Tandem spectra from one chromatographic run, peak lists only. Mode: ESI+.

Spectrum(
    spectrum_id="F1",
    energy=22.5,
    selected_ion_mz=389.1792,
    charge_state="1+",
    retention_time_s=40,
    mz_array=[96.922, 98.919, 104.107, 212.975, 214.006, 258.110, 270.933, 271.964, 272.931, 272.969, 273.962],
    intensity_array=[331, 112, 270, 140, 504, 999, 112, 700, 41, 118, 427]
)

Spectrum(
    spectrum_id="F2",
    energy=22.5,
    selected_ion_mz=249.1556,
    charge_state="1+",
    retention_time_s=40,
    mz_array=[118.086, 132.077, 191.040, 212.975],
    intensity_array=[999, 58, 454, 43]
)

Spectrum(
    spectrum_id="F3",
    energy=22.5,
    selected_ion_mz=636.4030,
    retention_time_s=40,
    mz_array=[400.047, 445.394, 520.943],
    intensity_array=[812, 814, 999]
)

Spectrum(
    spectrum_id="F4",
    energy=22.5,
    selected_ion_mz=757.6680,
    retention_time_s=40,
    mz_array=[87.044, 89.060, 133.086, 177.112, 256.820, 372.735, 374.734, 434.688, 486.657, 488.655, 490.652, 492.650],
    intensity_array=[43, 179, 114, 54, 68, 49, 48, 43, 68, 551, 999, 403]
)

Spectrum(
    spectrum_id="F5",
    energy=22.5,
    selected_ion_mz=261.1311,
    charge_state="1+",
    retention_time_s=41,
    mz_array=[80.948, 82.945, 135.003, 164.930, 198.974, 199.978, 261.131],
    intensity_array=[12, 40, 30, 13, 8, 9, 999]
)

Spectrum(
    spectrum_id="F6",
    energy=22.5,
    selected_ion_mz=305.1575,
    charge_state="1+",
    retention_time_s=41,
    mz_array=[110.071, 112.087, 150.055, 156.077, 232.108, 243.124, 261.134, 264.082, 270.087, 288.098, 305.157],
    intensity_array=[19, 118, 23, 30, 15, 25, 48, 31, 6, 14, 999]
)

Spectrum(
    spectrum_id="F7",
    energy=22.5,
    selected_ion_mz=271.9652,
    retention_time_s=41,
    mz_array=[214.006, 271.965],
    intensity_array=[999, 284]
)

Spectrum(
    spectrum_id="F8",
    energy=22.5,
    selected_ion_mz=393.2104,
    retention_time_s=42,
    mz_array=[80.948, 82.945, 90.977, 96.922, 140.904, 176.040, 184.094, 196.865, 198.862, 206.894, 207.015, 208.891, 216.923, 240.120, 256.820, 266.850, 280.092, 393.209],
    intensity_array=[256, 80, 45, 23, 30, 89, 29, 46, 160, 162, 22, 137, 62, 28, 45, 26, 24, 999]
)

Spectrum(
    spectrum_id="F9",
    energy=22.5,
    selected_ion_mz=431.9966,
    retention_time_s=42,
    mz_array=[80.948, 104.107, 133.086, 160.035, 236.993, 258.110, 280.092, 296.065, 374.037],
    intensity_array=[34, 78, 34, 58, 37, 35, 67, 189, 999]
)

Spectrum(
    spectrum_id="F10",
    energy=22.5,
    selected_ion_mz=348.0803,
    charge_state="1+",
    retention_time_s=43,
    mz_array=[96.922, 104.107, 198.974, 221.018, 280.092],
    intensity_array=[33, 155, 47, 218, 999]
)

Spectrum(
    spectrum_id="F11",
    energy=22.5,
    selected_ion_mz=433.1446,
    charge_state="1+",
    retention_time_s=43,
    mz_array=[96.922, 104.107, 112.896, 176.040, 191.040, 198.974, 221.018, 238.841, 260.844, 280.092, 318.803, 374.037, 375.039, 433.144],
    intensity_array=[49, 177, 295, 83, 71, 67, 169, 53, 59, 999, 61, 72, 234, 133]
)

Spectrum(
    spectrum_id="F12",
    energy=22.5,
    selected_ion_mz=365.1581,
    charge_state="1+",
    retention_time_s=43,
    mz_array=[90.977, 96.922, 105.110, 112.896, 158.964, 160.034, 160.969, 176.040, 180.904, 191.041, 219.083, 229.980, 244.871, 260.844, 281.095, 297.069, 297.968, 365.157],
    intensity_array=[36, 30, 13, 252, 33, 11, 12, 11, 28, 88, 23, 33, 12, 114, 42, 77, 35, 999]
)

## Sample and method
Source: Homo sapiens
MS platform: Thermo Q Exactive Orbitrap
Treatment: untreated control
Material: HepG2 cells
Method: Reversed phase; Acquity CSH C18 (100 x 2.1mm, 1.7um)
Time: 24 h
Strain: HepG2
Project: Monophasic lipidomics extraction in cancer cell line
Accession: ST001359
